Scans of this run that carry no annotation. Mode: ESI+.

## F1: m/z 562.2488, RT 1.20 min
192.9588=0.04,
223.9753=0.04,
267.1745=0.04,
321.2178=0.01,
339.2890=0.02,
401.1905=0.02,
429.2068=0.01,
457.2029=0.53,
457.2614=0.01,
465.3791=0.05,
473.7097=0.01,
475.2127=0.26,
482.4002=0.06,
493.2218=0.01,
532.2377=0.10,
532.2691=0.02,
544.2501=0.01,
560.4830=0.01,
562.2531=1.00

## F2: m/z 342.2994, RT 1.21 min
67.0565=0.03,
95.0828=0.02,
98.9773=0.03,
134.0749=0.06,
137.0962=0.03,
169.0423=0.03,
195.0371=0.03,
208.1057=0.06,
240.9836=0.08,
256.9620=0.04,
259.0044=0.02,
282.2775=0.70,
282.2997=0.02,
290.2132=0.04,
301.1412=0.98,
307.2546=0.05,
325.2438=0.04,
325.2794=0.04,
342.3013=1.00

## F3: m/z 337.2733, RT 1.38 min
55.0540=0.04,
59.0625=0.35,
59.0710=0.07,
126.0880=0.06,
143.1234=0.06,
195.0392=0.28,
201.0435=0.14,
216.9421=0.05,
238.0907=0.04,
277.0194=0.08,
277.0332=0.16,
279.0951=1.00,
279.2288=0.06,
320.2790=0.18

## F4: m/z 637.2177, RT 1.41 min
59.0626=0.11,
134.0851=0.01,
166.0929=0.01,
167.1021=0.01,
184.0706=0.01,
248.2058=0.01,
291.2298=0.02,
293.2386=0.02,
294.2421=0.01,
443.3781=0.01,
494.2859=0.01,
498.2332=0.01,
517.2289=0.01,
618.4330=0.01,
619.4247=0.02,
620.4277=0.09,
620.4604=0.01,
635.2025=0.01,
637.2182=1.00

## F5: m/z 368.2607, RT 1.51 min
67.0558=0.02,
70.0652=0.02,
100.1152=0.02,
119.0849=0.02,
121.0992=0.04,
133.0945=0.02,
149.0216=0.06,
259.2065=0.04,
264.2713=0.05,
267.1647=0.29,
285.1726=0.06,
285.1861=0.02,
322.2526=0.04,
327.1696=0.03,
327.2219=0.02,
333.2389=0.13,
333.2799=0.02,
350.2787=0.02,
350.3156=0.02,
351.2157=0.04,
351.2420=0.09,
368.2646=1.00

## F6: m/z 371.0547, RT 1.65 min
59.0635=0.18,
71.0899=0.07,
85.0274=0.04,
116.9671=0.40,
118.9843=0.10,
121.0627=0.11,
122.0741=0.04,
130.9828=0.10,
159.0204=0.09,
161.0263=0.06,
166.0961=0.05,
177.1552=0.06,
195.0368=0.72,
227.1287=0.55,
228.1310=0.74,
228.1503=0.09,
252.9551=0.14,
310.9996=0.27,
329.0172=0.12,
354.2629=0.09,
354.2722=0.16,
371.0536=1.00

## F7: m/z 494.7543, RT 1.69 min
104.1080=0.07,
116.9661=0.08,
117.0058=0.08,
136.9281=0.07,
184.0729=0.37,
192.9524=0.11,
195.0350=0.08,
198.0475=0.11,
216.0672=0.13,
290.2848=0.15,
308.2911=0.14,
365.2022=0.07,
375.1621=0.08,
431.1920=0.54,
435.1711=0.12,
444.2834=0.12,
449.1904=0.08,
462.2985=1.00,
464.2753=0.06,
472.7657=0.32,
473.2645=0.04,
478.3317=0.13

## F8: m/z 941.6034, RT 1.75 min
290.2847=0.02,
308.2993=0.03,
339.2892=0.43,
444.2863=0.03,
462.2971=0.47,
480.3084=0.45,
496.3451=0.01,
941.5898=1.00

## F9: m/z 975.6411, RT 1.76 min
184.0733=0.04,
478.3289=0.03,
496.3394=1.00,
522.3535=0.20,
975.6352=0.41

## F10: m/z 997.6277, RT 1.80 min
339.2849=0.03,
459.2435=0.10,
475.2097=0.02,
485.2547=0.02,
496.3410=0.08,
518.2661=0.21,
518.3204=1.00,
522.3483=0.07,
544.3351=0.37,
580.2012=0.02,
875.4613=0.06,
875.4945=0.02,
893.4395=0.03,
936.5001=0.20,
937.5070=0.03

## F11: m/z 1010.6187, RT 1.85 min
339.2869=0.02,
340.2946=0.02,
389.3048=0.12,
390.3108=0.12,
480.3126=0.09,
481.3069=0.05,
496.3428=0.02,
502.2921=0.04,
503.2928=0.04,
512.3265=0.01,
513.3181=0.02,
518.2606=0.02,
522.3555=0.19,
530.2837=0.02,
530.3228=0.22,
531.3282=0.26,
544.3374=0.07,
560.2991=0.01,
897.4183=0.03,
958.4802=0.02,
997.5950=0.02,
1010.6225=1.00

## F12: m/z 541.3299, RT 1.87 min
86.0970=0.01,
104.1087=0.14,
133.0827=0.06,
162.9446=0.02,
184.0756=0.06,
296.0525=0.03,
321.2098=0.04,
339.3019=0.02,
347.2643=0.03,
393.1668=0.02,
401.1835=0.06,
445.1956=0.01,
450.2125=0.03,
457.2007=0.09,
501.2256=0.01,
504.2641=0.06,
504.3391=0.03,
504.3620=0.08,
511.7919=0.09,
524.4301=0.04,
541.3295=1.00

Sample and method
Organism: Mus musculus
Study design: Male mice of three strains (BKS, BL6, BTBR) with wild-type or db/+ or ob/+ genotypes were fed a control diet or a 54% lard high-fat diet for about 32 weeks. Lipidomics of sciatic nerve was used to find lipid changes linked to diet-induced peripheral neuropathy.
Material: sciatic nerve
Time: 36 weeks of age
Method: QTOF positive mode
Strain: BKS (C57BLKS/J)
Treatment: high-fat diet (54% kcal lard)
Genotype: db/+ heterozygote
Title: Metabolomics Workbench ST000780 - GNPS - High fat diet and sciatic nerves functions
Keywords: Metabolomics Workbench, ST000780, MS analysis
